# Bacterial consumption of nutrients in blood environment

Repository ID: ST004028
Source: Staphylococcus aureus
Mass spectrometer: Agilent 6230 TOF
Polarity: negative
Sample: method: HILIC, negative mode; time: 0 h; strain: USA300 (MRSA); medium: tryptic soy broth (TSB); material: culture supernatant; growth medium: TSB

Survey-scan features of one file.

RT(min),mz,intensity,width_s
2.96,504.213,2.3e4,4
2.96,295.015,2.1e4,13
2.96,907.150,9.5e3,14
2.96,644.283,9.4e3,14
2.96,609.240,8.9e3,20
2.96,571.257,8.5e3,7
2.96,181.022,8.4e3,51
2.96,560.211,8.0e3,16
2.96,463.109,7.3e3,6
2.96,462.237,7.2e3,12
2.98,1065.925,5.1e4,71
2.98,387.136,1.4e4,14
2.98,371.116,1.3e4,26
2.98,410.143,1.0e4,12
2.98,486.151,9.9e3,8
2.98,457.117,6.3e3,9
2.99,408.075,1.6e4,14
2.99,244.066,1.5e4,15
2.99,124.997,1.4e4,39
2.99,526.131,1.2e4,9
2.99,516.144,9.5e3,12
2.99,512.233,7.6e3,13
2.99,496.151,7.5e3,7
2.99,788.198,6.9e3,13
2.99,581.210,6.7e3,15
2.99,232.941,6.6e3,15
3.01,809.174,7.8e3,15
3.01,573.240,7.0e3,20
3.01,501.135,6.3e3,9
3.03,236.044,2.5e4,8
3.03,298.045,2.4e4,11
3.03,447.136,2.2e4,14
3.03,308.096,1.8e4,20
3.03,83.975,1.5e4,42
3.03,689.218,1.4e4,15
3.03,496.238,1.4e4,11
3.03,580.199,1.2e4,16
3.03,545.122,1.1e4,9
3.03,605.212,8.6e3,20
3.03,627.213,7.4e3,8
3.04,409.142,3.4e4,11
3.04,395.121,3.0e4,24
3.04,441.101,2.5e4,31
3.04,561.975,2.1e4,18
3.04,539.993,2.0e4,17
3.04,659.952,1.8e4,17
3.04,540.155,1.3e4,21
3.04,424.043,1.3e4,12
3.04,545.116,1.3e4,8
3.04,681.934,1.2e4,20
3.04,412.029,1.1e4,23
3.04,200.066,1.1e4,11
3.04,377.103,1.0e4,10
3.04,463.116,9.3e3,11
3.04,314.057,8.2e3,12
3.04,914.303,8.0e3,11
3.04,418.004,7.7e3,10
3.04,669.251,6.8e3,9
3.04,412.094,6.7e3,9
3.04,323.086,6.5e3,12
3.06,411.100,2.3e4,19
3.06,689.088,1.0e4,15
3.06,779.912,9.8e3,14
3.06,568.164,7.0e3,6
3.08,482.223,3.1e4,16
3.08,524.108,1.3e4,15
3.08,564.204,1.3e4,12
3.08,335.073,9.5e3,8
3.08,457.096,9.4e3,18
3.08,703.916,8.5e3,20
3.08,565.221,7.6e3,13
3.08,398.155,6.9e3,12
3.08,570.148,6.4e3,15
3.08,596.191,6.3e3,7
3.09,346.072,2.6e4,16
3.09,399.150,1.7e4,10
3.09,466.223,1.6e4,10
3.09,442.156,1.4e4,14
3.09,518.198,1.3e4,19
3.09,349.159,1.3e4,16
3.09,417.121,1.3e4,7
3.09,310.095,1.2e4,19
3.09,434.143,1.2e4,22
3.09,507.230,1.2e4,8
3.09,348.077,9.7e3,16
3.09,289.072,9.3e3,6
3.09,571.273,9.1e3,7
3.09,448.132,7.7e3,6
3.11,1021.606,8.3e3,14
3.11,521.956,8.0e3,19
3.11,269.128,7.6e3,31
3.11,187.006,6.4e3,6
3.13,699.187,4.7e4,21
3.13,137.967,2.1e4,49
3.13,492.217,1.5e4,9
3.13,303.085,1.5e4,34
3.13,323.032,1.3e4,31
3.13,426.136,1.2e4,11
3.13,583.957,1.2e4,19
3.13,828.396,8.2e3,18
3.13,252.907,8.0e3,28
3.13,347.085,7.1e3,7
3.13,464.127,6.7e3,7
3.14,327.130,4.1e4,48
3.14,381.114,3.5e4,19
3.14,478.170,2.0e4,18
3.14,140.931,1.8e4,47
3.14,464.000,1.8e4,20
3.14,154.927,1.8e4,31
3.14,358.173,1.7e4,6
3.14,473.158,1.5e4,9
3.14,619.192,1.3e4,13
3.14,279.073,1.3e4,4
3.14,402.000,1.2e4,21
3.14,594.162,1.0e4,16
3.14,828.231,9.7e3,27
3.14,448.083,9.2e3,4
3.14,502.176,7.9e3,7
3.14,418.135,7.2e3,16
3.14,497.214,7.0e3,8
3.14,653.308,6.9e3,11
3.14,171.010,6.8e3,24
3.14,156.924,6.5e3,24
3.14,157.009,6.3e3,42
3.16,521.208,3.0e4,15
3.16,350.099,2.4e4,13
3.16,407.164,2.1e4,12
3.16,386.082,2.1e4,7
3.16,154.971,1.3e4,106
3.16,275.064,1.2e4,22
3.16,513.210,8.0e3,27
3.16,825.351,7.0e3,6
3.18,375.163,8.4e3,10
3.18,509.084,7.1e3,7
3.19,133.010,1.3e4,15
3.19,141.923,1.3e4,96
3.19,301.138,1.3e4,22
3.19,535.252,1.2e4,9
3.19,469.192,1.0e4,6
3.19,333.096,9.8e3,14
3.19,264.064,9.6e3,12
3.19,178.025,9.0e3,9
3.19,274.885,7.1e3,38
3.21,343.128,1.6e4,26
3.21,273.055,1.2e4,17
3.21,512.106,1.0e4,8
3.21,543.222,1.0e4,11
3.21,427.087,9.7e3,26
3.21,428.153,8.9e3,20
3.21,472.169,8.7e3,31
3.21,352.098,8.3e3,11
3.21,906.457,8.1e3,17
3.21,588.249,7.8e3,22
3.21,499.195,7.8e3,17
3.23,256.061,1.2e4,10
3.23,153.867,1.2e4,29
3.23,456.167,1.2e4,5
3.23,313.113,1.1e4,22
3.23,448.159,1.1e4,15
3.23,835.321,9.4e3,29
3.23,1057.903,8.7e3,12
3.23,258.056,6.7e3,9
3.23,488.177,6.6e3,10
3.23,352.103,6.6e3,19
3.23,959.986,6.5e3,81
3.24,287.122,1.8e4,30
3.24,1060.567,1.4e4,22
3.24,102.956,1.0e4,26
3.24,567.203,1.0e4,7
3.24,480.165,9.3e3,11
3.24,403.135,8.6e3,9
3.24,92.927,8.4e3,25
3.24,268.129,7.8e3,20
3.24,269.114,6.8e3,16
3.24,283.083,6.5e3,16
3.26,348.168,3.8e4,22
3.26,226.039,3.2e4,12
3.26,351.089,2.7e4,15
3.26,195.049,2.6e4,34
3.26,234.988,2.6e4,98
3.26,409.212,1.5e4,19
3.26,416.140,1.3e4,26
3.26,124.954,1.3e4,103
3.26,505.183,1.3e4,15
3.26,458.160,1.3e4,20
3.26,571.496,1.2e4,20
3.26,410.170,1.0e4,7
3.26,331.140,1.0e4,18
3.26,312.189,8.8e3,18
3.26,155.864,8.8e3,32
3.26,418.143,8.6e3,13
3.26,297.092,8.4e3,9
3.26,465.119,8.3e3,15
3.26,520.124,8.1e3,9
3.26,720.328,8.0e3,13
3.26,299.099,7.9e3,14
3.26,451.129,7.8e3,15
3.26,918.445,7.5e3,10
3.26,394.144,7.3e3,19
3.26,443.176,7.1e3,10
3.26,164.011,6.3e3,35
3.28,751.361,3.4e4,16
3.28,849.339,1.7e4,17
3.28,273.105,1.6e4,15
3.28,391.127,1.4e4,16
3.28,229.042,1.2e4,10
3.28,273.137,1.2e4,17
3.28,317.103,1.1e4,13
3.28,335.077,1.1e4,13
3.28,263.078,9.1e3,7
3.28,397.102,7.8e3,34
3.28,300.036,7.5e3,17
3.28,291.078,7.4e3,15
3.28,230.157,7.0e3,21
3.29,393.118,2.6e4,21
3.29,496.177,2.4e4,19
3.29,341.109,2.4e4,42
3.29,409.121,2.0e4,10
3.29,312.060,1.9e4,9
3.29,390.127,1.8e4,17
3.29,289.072,1.7e4,12
3.29,371.122,1.5e4,10
3.29,512.199,1.5e4,15
3.29,345.052,1.2e4,8
3.29,277.075,1.1e4,8
3.29,469.201,1.1e4,12
3.29,360.122,8.5e3,11
3.29,357.115,8.3e3,14
3.29,1061.571,8.2e3,19
3.29,138.888,7.7e3,41
3.29,450.155,7.6e3,16
3.29,335.139,6.7e3,6
3.29,248.039,6.5e3,33
3.29,540.151,6.3e3,7
3.31,267.128,5.1e4,19
3.31,364.190,3.4e4,6
3.31,367.134,2.7e4,12
3.31,358.182,2.3e4,8
3.31,422.147,2.3e4,14
3.31,373.125,2.0e4,16
3.31,420.162,1.7e4,9
3.31,510.175,1.5e4,11
3.31,349.159,1.4e4,14
3.31,260.088,1.3e4,23
3.31,584.168,1.2e4,15
3.31,396.159,1.0e4,12
3.31,595.215,1.0e4,19
3.31,247.055,9.7e3,13
3.31,408.175,8.6e3,37
3.31,388.201,8.6e3,15
3.31,414.166,8.1e3,15
3.31,553.244,7.6e3,23
3.31,519.194,7.5e3,24
3.31,446.207,7.1e3,9
3.31,368.131,6.7e3,20
3.31,871.319,6.5e3,10
3.33,369.138,1.7e4,12
3.33,442.161,1.6e4,15
3.33,383.119,9.5e3,17
3.33,466.142,8.8e3,11
3.33,266.073,8.6e3,12
3.33,357.119,7.6e3,12
3.33,614.274,7.5e3,17
3.33,599.233,7.3e3,20
3.33,776.980,7.2e3,7
3.33,240.989,7.1e3,12
3.33,652.301,7.1e3,10
3.33,352.175,6.8e3,8
3.34,486.183,4.0e4,15
3.34,657.020,2.1e4,11
3.34,679.003,1.3e4,10
3.34,617.003,1.1e4,11
3.34,406.164,1.1e4,8
3.34,291.084,9.4e3,7
3.34,669.249,8.5e3,12
3.34,326.077,8.5e3,10
3.34,413.160,8.1e3,7
3.34,806.113,7.8e3,12
3.34,581.228,7.7e3,10
3.34,386.144,7.4e3,13
3.34,403.128,6.7e3,12
3.36,264.073,2.5e4,10
3.36,667.298,9.3e3,27
3.36,623.202,7.9e3,17
3.36,555.003,7.4e3,12
3.38,559.044,3.5e4,16
3.38,497.043,3.3e4,29
3.38,415.149,2.9e4,10
3.38,417.142,1.6e4,11
3.38,568.158,1.5e4,14
3.38,1021.604,8.3e3,14
3.38,482.201,7.8e3,4
3.38,477.150,7.7e3,8
3.38,755.282,6.4e3,17
3.39,441.034,1.6e4,8
3.39,688.335,1.4e4,11
3.39,1021.125,1.4e4,9
3.39,695.263,9.5e3,16
3.39,660.231,8.5e3,35
3.39,606.179,7.0e3,19
3.41,686.157,5.4e4,19
3.41,441.091,2.3e4,25
3.41,625.204,2.1e4,11
3.41,537.161,1.7e4,26
3.41,573.253,1.5e4,27
3.41,538.148,1.4e4,15
3.41,521.178,1.2e4,18
3.41,730.258,1.2e4,27
3.41,615.257,9.5e3,27
3.41,923.141,9.5e3,22
3.41,653.285,9.1e3,22
3.41,513.118,8.3e3,20
3.41,575.061,7.2e3,24
3.43,385.137,2.6e4,14
3.43,507.075,2.5e4,28
3.43,603.236,1.4e4,25
3.43,654.304,1.2e4,23
3.43,700.293,1.0e4,12
3.43,655.236,9.6e3,12
3.43,613.273,9.5e3,13
3.43,538.066,8.6e3,26
3.43,714.329,8.5e3,22
3.43,656.304,7.7e3,8
3.43,551.152,6.8e3,10
3.44,901.159,4.8e4,18
3.44,691.276,2.7e4,10
3.44,709.252,1.5e4,14
3.44,580.204,1.3e4,28
3.46,841.159,1.9e4,20
3.46,840.163,1.3e4,20
3.46,707.272,1.1e4,16
3.46,480.091,8.9e3,16
3.46,1028.273,7.8e3,14
3.48,617.236,8.1e3,22
3.48,681.210,7.8e3,15
3.48,739.280,7.5e3,12
3.48,819.377,7.2e3,15
3.48,431.135,6.7e3,15
3.49,803.182,2.3e4,18
3.49,1147.301,6.7e3,12
3.51,831.386,4.2e4,24
3.51,571.268,3.6e4,27
3.51,752.217,2.0e4,14
3.51,844.428,1.3e4,14
3.51,487.037,6.6e3,14
3.51,833.393,6.6e3,20
3.53,787.188,1.2e4,15
3.53,819.199,1.1e4,16
3.53,477.011,1.0e4,21
3.53,1037.987,7.1e3,16
3.53,1145.800,6.7e3,11
3.54,839.159,4.3e4,20
3.54,779.158,3.8e4,18
3.54,1145.299,3.0e4,13
3.54,809.171,1.0e4,17
3.54,582.100,1.0e4,19
3.56,741.183,4.7e4,16
3.56,832.391,1.9e4,23
3.56,987.336,9.1e3,22
3.56,871.172,6.4e3,17
3.59,777.159,5.2e4,18
3.59,214.081,1.0e4,28
3.59,671.228,1.0e4,24
3.59,545.200,8.4e3,26
3.59,650.217,7.8e3,21
3.61,459.044,2.2e4,26
3.61,523.089,2.1e4,24
3.61,835.120,6.5e3,18
3.63,670.328,1.6e4,24
3.63,513.060,1.6e4,20
3.63,572.272,1.2e4,25
3.63,861.141,1.1e4,23
3.63,837.117,7.4e3,18
3.64,603.171,1.7e4,9
3.64,748.300,1.6e4,12
3.64,636.258,8.2e3,21
3.64,897.119,6.9e3,21
3.66,601.240,4.3e4,20
3.66,579.207,3.9e4,29
3.66,435.043,3.0e4,27
3.66,716.322,2.4e4,26
3.66,620.240,1.4e4,15
3.66,499.042,1.3e4,30
3.66,441.033,1.2e4,12
3.66,656.317,9.9e3,18
3.66,711.257,8.0e3,28
3.66,762.313,7.7e3,11
3.66,515.059,7.0e3,24
3.68,589.223,9.0e3,28
3.68,503.032,8.8e3,27
3.68,985.325,7.9e3,12
3.68,498.055,6.8e3,17
3.69,865.367,3.8e4,12
3.69,365.095,1.1e4,8
3.69,631.254,6.5e3,13
3.71,330.114,4.1e4,11
3.71,823.553,3.4e4,13
3.71,314.100,2.8e4,10
3.71,442.161,2.7e4,14
3.71,329.123,2.4e4,9
